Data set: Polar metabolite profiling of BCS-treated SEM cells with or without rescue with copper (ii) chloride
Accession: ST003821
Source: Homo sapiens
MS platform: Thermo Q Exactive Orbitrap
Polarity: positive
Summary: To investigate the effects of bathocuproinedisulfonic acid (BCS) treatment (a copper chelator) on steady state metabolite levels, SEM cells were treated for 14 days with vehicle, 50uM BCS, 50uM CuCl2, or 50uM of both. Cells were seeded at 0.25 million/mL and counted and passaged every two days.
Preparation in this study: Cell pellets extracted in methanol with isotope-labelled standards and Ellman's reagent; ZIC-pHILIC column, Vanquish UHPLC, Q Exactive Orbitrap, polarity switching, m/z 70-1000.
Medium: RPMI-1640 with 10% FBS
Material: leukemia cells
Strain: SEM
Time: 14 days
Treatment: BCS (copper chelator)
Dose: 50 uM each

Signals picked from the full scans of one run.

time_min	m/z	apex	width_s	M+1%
11.13	291.129	2.0e6	12	10
11.13	303.047	1.0e6	21	13
11.13	405.008	9.5e5	13	9
11.15	212.095	1.5e7	28	7
11.15	529.971	6.8e6	12	25
11.15	570.996	2.5e6	13	26
11.18	508.002	2.3e7	15	12
11.25	149.023	2.7e6	34	-
11.25	136.062	2.6e6	41	6
11.25	706.010	1.8e6	12	32
11.28	159.040	9.6e6	10	5
11.28	353.093	2.2e6	10	10
11.30	177.051	6.8e7	10	6
11.30	134.045	5.7e7	10	0
11.30	88.039	3.6e6	10	3
11.30	135.048	2.5e6	10	-
11.30	116.034	2.3e6	10	4
11.30	131.045	1.2e6	10	-
11.30	74.023	1.0e6	9	-
11.33	199.033	2.6e7	12	5
11.33	375.074	2.3e6	10	12
11.33	215.006	1.6e6	12	5
11.45	277.102	8.8e5	11	12
11.50	305.097	1.1e6	11	12
11.50	327.079	9.6e5	11	10
11.58	242.642	1.6e6	14	24
11.73	165.088	2.9e6	29	-
11.73	149.023	2.3e6	9	-
11.81	171.149	1.4e6	14	-
11.83	307.076	2.0e6	11	12
11.86	149.023	2.3e6	11	-
11.91	165.088	3.0e6	8	-
11.91	156.077	1.5e6	33	-
11.91	619.162	9.6e5	14	21
12.16	149.023	2.5e6	17	-
12.31	165.088	5.5e6	12	-
12.44	165.088	6.4e6	8	-
12.46	243.965	1.0e6	17	7
12.49	156.077	3.4e6	59	7
12.49	149.023	2.5e6	17	-
12.61	328.074	1.4e7	11	10
12.61	306.092	1.3e7	11	11
12.61	633.157	4.3e6	8	25
12.61	263.087	3.4e6	11	10
12.61	344.048	3.2e6	11	11
12.61	148.060	1.2e6	12	5
12.84	133.097	1.3e6	18	6
12.92	149.023	2.5e6	11	-
13.12	523.998	2.1e6	17	13
13.17	171.149	1.5e6	94	-
13.20	161.128	1.0e6	21	9
13.38	156.077	3.1e6	78	-
13.40	165.088	6.2e6	11	-
13.43	149.023	2.4e6	38	-
13.66	149.023	2.4e6	6	-
13.89	165.088	5.9e6	18	-
13.91	149.023	2.5e6	21	-
13.91	322.076	2.1e6	11	11
13.91	344.057	1.6e6	11	12
13.96	155.127	8.4e6	14	-
13.96	137.103	4.4e6	20	-
13.96	147.113	2.8e6	20	6
13.96	130.086	1.9e6	20	8
14.42	149.023	2.6e6	32	-
14.44	88.076	9.7e5	9	-
14.47	171.149	1.6e6	99	-
14.49	175.119	7.9e7	24	7
14.52	176.116	1.2e6	24	6
14.55	185.127	3.4e7	26	-
14.57	184.124	1.6e6	24	-
14.77	149.023	2.5e6	24	-
15.05	149.023	2.4e6	11	-
15.41	165.088	3.0e6	12	-
15.41	171.149	1.5e6	24	-
15.64	149.023	2.6e6	32	-
15.64	175.119	1.7e6	31	-
15.66	165.088	3.0e6	8	-
15.66	156.077	1.5e6	63	-
15.77	165.088	2.8e6	9	-
15.82	149.023	2.7e6	9	-
15.82	171.149	1.5e6	17	-
15.94	149.023	2.5e6	14	-
16.12	149.023	2.5e6	9	-
16.12	88.076	1.2e6	326	-
16.22	171.149	1.5e6	54	-
16.38	149.023	2.6e6	15	-
16.38	165.088	2.0e6	40	-
16.71	149.023	2.5e6	9	-
16.84	149.023	2.4e6	12	-
17.04	171.149	1.4e6	8	-
17.14	171.149	1.4e6	29	-
17.32	149.023	2.4e6	22	-
17.53	149.023	2.4e6	8	-
17.66	149.023	2.4e6	9	-
18.04	149.023	2.4e6	23	-
18.49	128.948	2.6e6	15	-
18.49	130.958	2.6e6	25	-
18.49	236.922	1.4e6	23	-
18.49	707.806	1.2e6	18	22
18.52	424.863	1.0e7	20	6
